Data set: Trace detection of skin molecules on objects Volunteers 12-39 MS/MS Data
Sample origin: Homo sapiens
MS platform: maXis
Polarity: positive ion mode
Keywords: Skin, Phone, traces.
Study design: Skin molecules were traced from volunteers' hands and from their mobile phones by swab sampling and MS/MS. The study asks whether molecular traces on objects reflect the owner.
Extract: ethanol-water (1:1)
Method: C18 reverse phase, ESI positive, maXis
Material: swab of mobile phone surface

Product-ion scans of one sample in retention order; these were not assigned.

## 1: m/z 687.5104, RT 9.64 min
masses: [90.979, 115.111, 173.154, 214.154, 215.162, 216.923, 231.195, 243.174, 272.188, 281.936, 301.213, 301.711, 305.171, 311.225, 330.240, 350.338, 369.264, 427.311, 429.267, 489.339, 654.413, 664.795, 667.135, 677.441, 684.138, 684.449, 685.440, 685.501, 685.692]
heights: [350, 396, 889, 681, 305, 448, 454, 707, 331, 292, 409, 292, 311, 519, 324, 298, 493, 344, 493, 285, 454, 428, 331, 363, 363, 383, 999, 525, 396]

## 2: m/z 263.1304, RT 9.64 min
masses: [135.051, 162.023, 165.138, 261.144, 263.129]
heights: [276, 193, 276, 379, 999]

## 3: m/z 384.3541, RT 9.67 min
masses: [95.088, 109.100, 111.084, 111.115, 114.087, 125.130, 126.106, 128.104, 136.126, 137.139, 159.974, 212.198, 252.056, 296.284, 301.887, 303.294, 304.314, 321.323, 321.367, 322.323, 334.286, 338.282, 338.342, 338.828, 338.897, 339.124, 339.157, 339.340, 340.354, 356.889, 366.019, 382.293, 384.348]
heights: [159, 183, 169, 112, 152, 156, 54, 98, 173, 112, 98, 142, 169, 95, 196, 88, 129, 142, 44, 152, 112, 108, 999, 61, 58, 47, 51, 217, 146, 54, 71, 135, 135]

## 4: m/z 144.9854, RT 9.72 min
masses: [96.860, 99.877, 101.111, 103.955, 105.953, 109.849, 121.965, 121.999, 122.975, 123.969, 125.972, 131.961, 132.968, 133.961]
heights: [41, 57, 69, 421, 79, 52, 999, 71, 50, 51, 40, 636, 48, 52]

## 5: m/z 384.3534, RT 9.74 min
masses: [97.096, 114.131, 121.103, 135.115, 155.081, 156.141, 163.145, 167.140, 177.160, 182.153, 209.183, 247.254, 259.039, 303.308, 321.324, 324.314, 338.208, 338.344, 338.402, 339.341, 340.344, 340.370, 382.292]
heights: [116, 347, 652, 339, 446, 347, 347, 380, 314, 256, 330, 355, 50, 380, 421, 305, 305, 999, 272, 438, 182, 281, 149]

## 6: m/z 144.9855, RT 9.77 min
masses: [103.956, 121.967, 122.969, 123.966, 131.961, 133.960, 144.983]
heights: [170, 556, 35, 58, 185, 27, 999]

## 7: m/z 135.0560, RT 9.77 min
masses: [102.166, 120.081, 124.268, 135.053]
heights: [749, 477, 624, 999]

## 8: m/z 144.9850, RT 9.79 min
masses: [103.955, 121.966, 123.964, 131.962, 133.959, 144.982]
heights: [189, 629, 80, 224, 43, 999]

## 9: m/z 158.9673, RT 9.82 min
masses: [90.977]
heights: [999]

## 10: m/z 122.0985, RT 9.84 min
masses: [103.957, 103.973, 104.121, 107.077, 115.861, 122.097]
heights: [149, 100, 29, 162, 152, 999]

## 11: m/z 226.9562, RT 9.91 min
masses: [90.976, 158.963]
heights: [999, 722]

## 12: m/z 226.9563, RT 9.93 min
masses: [90.977, 91.113, 108.988, 139.051, 158.963, 159.968, 169.944, 175.147]
heights: [999, 45, 41, 51, 771, 44, 44, 45]

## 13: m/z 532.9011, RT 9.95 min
masses: [78.010, 90.980, 131.851, 158.969, 174.942, 225.866, 226.955, 227.027, 227.066, 232.895, 247.171, 259.011, 264.271, 267.269, 270.946, 294.938, 309.277, 337.226, 353.258, 362.929, 364.078, 378.098, 400.257, 406.331, 430.918, 459.337, 465.280, 468.030, 500.438, 530.179, 530.326, 530.367]
heights: [285, 390, 105, 488, 368, 60, 879, 173, 90, 263, 285, 466, 240, 330, 353, 263, 518, 451, 240, 999, 360, 210, 255, 323, 541, 293, 293, 353, 188, 308, 188, 263]

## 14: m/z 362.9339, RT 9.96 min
masses: [90.976, 123.865, 158.965, 159.200, 159.966, 160.969, 183.986, 197.108, 226.952, 226.994, 227.956, 228.961, 250.181, 278.169, 292.960, 297.738, 337.943, 361.144]
heights: [455, 78, 566, 47, 47, 62, 84, 52, 999, 81, 88, 72, 62, 53, 59, 64, 53, 73]

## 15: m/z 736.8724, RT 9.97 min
masses: [158.942, 158.964, 223.080, 226.950, 226.981, 227.999, 228.970, 295.016, 298.914, 306.901, 362.928, 406.325, 406.909, 430.910, 503.897, 566.895, 569.891, 634.914, 670.458, 689.306, 692.447, 693.138, 695.806, 698.473, 698.977, 699.010, 699.483, 701.477, 702.863, 707.108, 711.806, 730.502, 733.542, 734.889, 735.019, 735.299]
heights: [130, 176, 156, 999, 243, 130, 113, 136, 150, 115, 188, 199, 136, 193, 110, 107, 124, 124, 110, 118, 121, 153, 107, 110, 234, 280, 329, 118, 139, 113, 176, 115, 113, 199, 205, 165]

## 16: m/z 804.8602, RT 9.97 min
masses: [90.973, 158.966, 216.922, 226.951, 242.922, 271.909, 285.150, 294.934, 329.237, 343.183, 361.336, 362.917, 372.332, 395.762, 422.291, 430.903, 430.938, 431.907, 498.892, 582.862, 604.936, 634.880, 635.926, 692.840, 698.478, 702.862, 728.628, 767.762, 768.511, 770.844, 771.535, 782.945, 783.245, 788.943, 799.890, 802.062]
heights: [109, 218, 115, 999, 156, 149, 137, 174, 109, 112, 112, 336, 109, 190, 128, 109, 221, 149, 215, 134, 168, 286, 174, 112, 146, 252, 168, 168, 187, 196, 109, 156, 128, 205, 134, 159]

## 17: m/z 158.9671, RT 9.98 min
masses: [90.977, 115.957, 158.966]
heights: [999, 101, 99]

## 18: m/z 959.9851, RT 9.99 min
masses: [174.939, 200.963, 218.924, 226.940, 226.951, 260.904, 276.933, 294.928, 303.074, 339.927, 341.190, 350.848, 352.896, 362.967, 366.892, 401.010, 406.317, 430.925, 456.924, 465.204, 569.302, 587.485, 603.474, 640.896, 646.784, 663.822, 719.345, 762.509, 782.828, 828.843, 867.792, 914.405, 932.808, 957.562, 957.648, 959.992]
heights: [584, 493, 584, 571, 493, 571, 532, 506, 415, 558, 402, 350, 363, 532, 467, 726, 662, 415, 571, 415, 415, 545, 739, 519, 597, 571, 921, 415, 363, 402, 571, 713, 506, 454, 493, 999]

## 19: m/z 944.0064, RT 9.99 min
masses: [158.959, 175.074, 226.950, 228.964, 242.921, 262.944, 264.918, 288.927, 301.217, 327.882, 356.844, 362.932, 404.930, 424.894, 430.937, 468.835, 476.297, 485.778, 493.863, 498.887, 566.893, 590.767, 603.328, 634.899, 684.751, 692.877, 703.866, 704.040, 753.874, 790.805, 796.772, 829.897, 838.846, 858.432, 869.392, 942.325]
heights: [359, 299, 999, 230, 359, 282, 248, 410, 290, 256, 256, 393, 299, 239, 299, 256, 222, 282, 307, 290, 487, 350, 265, 265, 248, 205, 265, 205, 435, 273, 230, 435, 367, 359, 367, 256]
